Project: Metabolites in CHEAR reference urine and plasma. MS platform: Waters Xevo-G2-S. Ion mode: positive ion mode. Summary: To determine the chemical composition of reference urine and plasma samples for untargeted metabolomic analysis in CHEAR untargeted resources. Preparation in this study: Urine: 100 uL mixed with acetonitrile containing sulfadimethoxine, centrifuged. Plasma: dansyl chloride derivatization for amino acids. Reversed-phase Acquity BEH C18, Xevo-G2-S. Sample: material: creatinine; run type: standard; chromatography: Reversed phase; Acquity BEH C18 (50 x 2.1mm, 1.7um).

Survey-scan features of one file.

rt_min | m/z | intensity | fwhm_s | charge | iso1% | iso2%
2.58 | 100.959 | 1.5e2 | 21 | - | - | -
2.58 | 145.969 | 1.0e2 | 17 | - | - | -
2.58 | 288.900 | 8.3e1 | 14 | - | - | -
2.60 | 280.093 | 8.4e1 | 5 | - | - | -
2.61 | 142.053 | 1.3e2 | 7 | - | - | -
2.61 | 234.957 | 1.2e2 | 8 | - | - | -
2.61 | 142.004 | 1.1e2 | 8 | - | - | -
2.63 | 94.968 | 1.5e2 | 5 | - | - | -
2.63 | 102.132 | 1.5e2 | 8 | - | - | -
2.63 | 183.095 | 1.3e2 | 16 | - | - | -
2.63 | 93.507 | 7.3e1 | 8 | - | - | -
2.63 | 133.073 | 7.1e1 | 8 | - | - | -
2.65 | 114.966 | 1.5e2 | 5 | - | - | -
2.65 | 288.100 | 7.3e1 | 7 | - | - | -
2.66 | 133.929 | 1.2e2 | 6 | - | - | -
2.68 | 186.952 | 1.3e2 | 8 | - | - | -
2.70 | 96.512 | 1.6e2 | 8 | - | - | -
2.72 | 140.988 | 1.5e2 | 8 | - | - | -
2.72 | 110.656 | 1.4e2 | 13 | - | - | -
2.72 | 97.520 | 1.1e2 | 7 | - | - | -
2.72 | 111.149 | 9.9e1 | 7 | - | - | -
2.72 | 208.037 | 9.6e1 | 10 | - | - | -
2.73 | 201.982 | 1.5e2 | 10 | - | - | -
2.73 | 167.990 | 8.9e1 | 7 | - | - | -
2.75 | 97.083 | 1.4e2 | 7 | - | - | -
2.75 | 288.105 | 1.4e2 | 6 | - | - | -
2.75 | 147.989 | 6.8e1 | 11 | - | - | -
2.77 | 109.517 | 1.4e2 | 11 | - | - | -
2.78 | 142.270 | 9.5e1 | 10 | - | - | -
2.78 | 89.599 | 8.7e1 | 18 | - | - | -
2.80 | 97.089 | 1.1e2 | 16 | - | - | -
2.80 | 94.964 | 9.2e1 | 19 | - | - | -
2.84 | 304.885 | 9.1e1 | 7 | - | - | -
2.86 | 97.515 | 1.5e2 | 27 | - | - | -
2.87 | 108.024 | 1.0e2 | 14 | - | - | -
2.87 | 289.874 | 5.7e1 | 6 | - | - | -
2.89 | 92.506 | 1.6e2 | 10 | - | - | -
2.89 | 98.959 | 1.3e2 | 18 | - | - | -
2.91 | 114.104 | 1.5e2 | 4 | - | - | -
2.91 | 143.988 | 1.5e2 | 8 | - | - | -
